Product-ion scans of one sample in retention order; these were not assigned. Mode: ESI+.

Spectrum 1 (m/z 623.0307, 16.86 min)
peaks <- data.frame(mz = c(623.0311, 540.0059, 477.9892, 393.9702, 331.9540, 475.9948, 455.9867, 558.0170, 413.9767, 415.9730, 351.9595, 289.9428, 269.9367, 290.9273, 291.9397, 311.9478, 457.9825, 125.9914, 373.9645, 353.9542, 309.9508, 287.9473),
  intensity = c(100, 88, 50, 41, 31, 31, 31, 30, 26, 19, 18, 17, 12, 12, 10, 10, 9, 9, 9, 8, 8, 8))

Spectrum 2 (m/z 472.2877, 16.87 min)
peaks <- data.frame(mz = c(164.0162, 216.1379, 472.2866, 440.2607, 146.0598, 309.2784, 165.0192, 277.2526, 307.2626, 95.0854, 217.1415, 441.2634, 81.0696, 136.0210, 225.1312, 166.0123, 109.1008, 83.0856, 97.1011, 107.0852, 259.2414, 310.2816),
  intensity = c(100, 27, 14, 12, 11, 8, 7, 6, 6, 5, 3, 3, 3, 3, 3, 3, 2, 2, 2, 2, 2, 1))

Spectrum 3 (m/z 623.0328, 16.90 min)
peaks <- data.frame(mz = c(623.0319, 540.0054, 393.9707, 477.9883, 475.9933, 558.0164, 455.9875, 331.9537, 413.9769, 415.9723, 351.9603, 289.9436, 269.9371, 290.9263, 541.0087, 457.9827, 333.9480, 291.9395, 125.9924, 373.9657, 353.9557, 311.9471),
  intensity = c(100, 80, 45, 44, 31, 30, 26, 24, 22, 19, 17, 16, 13, 11, 11, 10, 9, 9, 8, 8, 8, 8))

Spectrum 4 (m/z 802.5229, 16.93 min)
peaks <- data.frame(mz = c(362.2688, 363.2720, 394.2950, 311.2595, 378.2643, 294.2065, 799.5221, 802.5286, 380.2808, 800.4428, 453.1984, 101.0961, 348.2534, 395.2971, 800.5219, 325.2752, 457.2450, 412.3064, 770.4944, 435.1887, 391.2959, 307.2287),
  intensity = c(100, 25, 18, 13, 9, 7, 7, 6, 6, 5, 5, 5, 5, 5, 5, 4, 4, 4, 4, 3, 3, 3))

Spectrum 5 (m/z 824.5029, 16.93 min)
peaks <- data.frame(mz = c(362.2688, 824.5032, 394.2954, 294.2061, 101.0958, 363.2727, 395.2994, 378.2633, 431.2181, 359.2689, 295.2082, 416.2772, 434.2888, 348.2533, 311.2557),
  intensity = c(100, 98, 78, 32, 26, 22, 18, 11, 9, 7, 6, 6, 6, 5, 4))

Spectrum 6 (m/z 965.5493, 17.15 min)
peaks <- data.frame(mz = c(185.9983, 494.2693, 331.2609, 495.2775, 187.0010, 332.2643, 496.2801, 187.9945, 477.2754, 204.0095, 164.0161),
  intensity = c(100, 44, 34, 21, 8, 6, 4, 4, 3, 2, 1))

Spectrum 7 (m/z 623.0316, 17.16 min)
peaks <- data.frame(mz = c(623.0316, 540.0051, 477.9896, 393.9698, 475.9941, 455.9881, 413.9783, 331.9526, 415.9724, 558.0161, 351.9605, 290.9278, 125.9906, 269.9388, 289.9422, 329.9576, 353.9567, 287.9475, 371.9688, 309.9512, 333.9469, 291.9385),
  intensity = c(100, 76, 45, 39, 29, 27, 26, 25, 25, 23, 20, 15, 14, 14, 13, 10, 10, 10, 9, 8, 7, 7))

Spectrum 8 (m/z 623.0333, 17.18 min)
peaks <- data.frame(mz = c(623.0308, 540.0057, 393.9700, 477.9898, 475.9941, 558.0168, 413.9767, 331.9540, 455.9863, 289.9432, 351.9592, 415.9725, 125.9908, 269.9376, 373.9635, 457.9831, 291.9413, 290.9268, 287.9481, 274.9329, 333.9513, 353.9561),
  intensity = c(100, 84, 45, 40, 37, 33, 33, 30, 28, 20, 20, 20, 15, 14, 11, 11, 10, 9, 9, 9, 8, 8))

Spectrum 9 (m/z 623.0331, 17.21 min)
peaks <- data.frame(mz = c(623.0320, 540.0065, 393.9697, 477.9904, 475.9948, 455.9866, 413.9771, 331.9541, 558.0181, 351.9597, 289.9428, 415.9731, 269.9369, 541.0099, 125.9909, 274.9323, 329.9612, 373.9641, 291.9382, 353.9543, 457.9822, 290.9264),
  intensity = c(100, 72, 38, 36, 28, 27, 22, 22, 20, 17, 17, 15, 11, 10, 10, 9, 8, 8, 8, 8, 7, 7))

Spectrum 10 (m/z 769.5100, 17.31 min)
peaks <- data.frame(mz = c(769.5112, 459.2621, 379.2952, 311.2584, 460.2655, 124.9996, 427.2352, 318.2439, 115.0869, 312.2635, 361.2850, 360.2523, 346.2375, 208.0728),
  intensity = c(100, 79, 27, 23, 17, 16, 15, 14, 9, 7, 7, 7, 6, 5))

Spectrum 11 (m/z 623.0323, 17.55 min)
peaks <- data.frame(mz = c(623.0314, 540.0074, 477.9887, 393.9711, 475.9939, 558.0174, 331.9541, 455.9879, 413.9775, 415.9727, 351.9609, 289.9423, 353.9565, 125.9913, 333.9496, 269.9366, 290.9259, 311.9487, 291.9396, 373.9636, 329.9591, 274.9312),
  intensity = c(100, 82, 48, 44, 39, 31, 31, 25, 23, 23, 22, 14, 13, 13, 12, 12, 11, 10, 10, 10, 9, 9))

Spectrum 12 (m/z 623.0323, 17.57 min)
peaks <- data.frame(mz = c(623.0318, 540.0066, 477.9904, 393.9703, 475.9941, 558.0172, 455.9871, 331.9546, 413.9778, 351.9609, 415.9730, 289.9437, 291.9391, 353.9565, 290.9276, 125.9913, 373.9640, 287.9494, 274.9325, 329.9579, 269.9372, 541.0093),
  intensity = c(100, 77, 41, 41, 31, 30, 28, 28, 26, 22, 20, 17, 11, 11, 11, 11, 10, 9, 9, 9, 8, 8))

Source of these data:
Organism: Pseudoalteromonas
MS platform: impact II
Study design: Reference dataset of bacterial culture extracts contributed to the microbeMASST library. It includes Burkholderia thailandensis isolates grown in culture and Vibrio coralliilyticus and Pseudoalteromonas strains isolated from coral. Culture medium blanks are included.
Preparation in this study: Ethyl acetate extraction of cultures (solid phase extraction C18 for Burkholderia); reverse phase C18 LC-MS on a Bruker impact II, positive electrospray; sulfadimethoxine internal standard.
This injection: material: bacterial culture from coral isolate; extract: dried (lyophilized) material
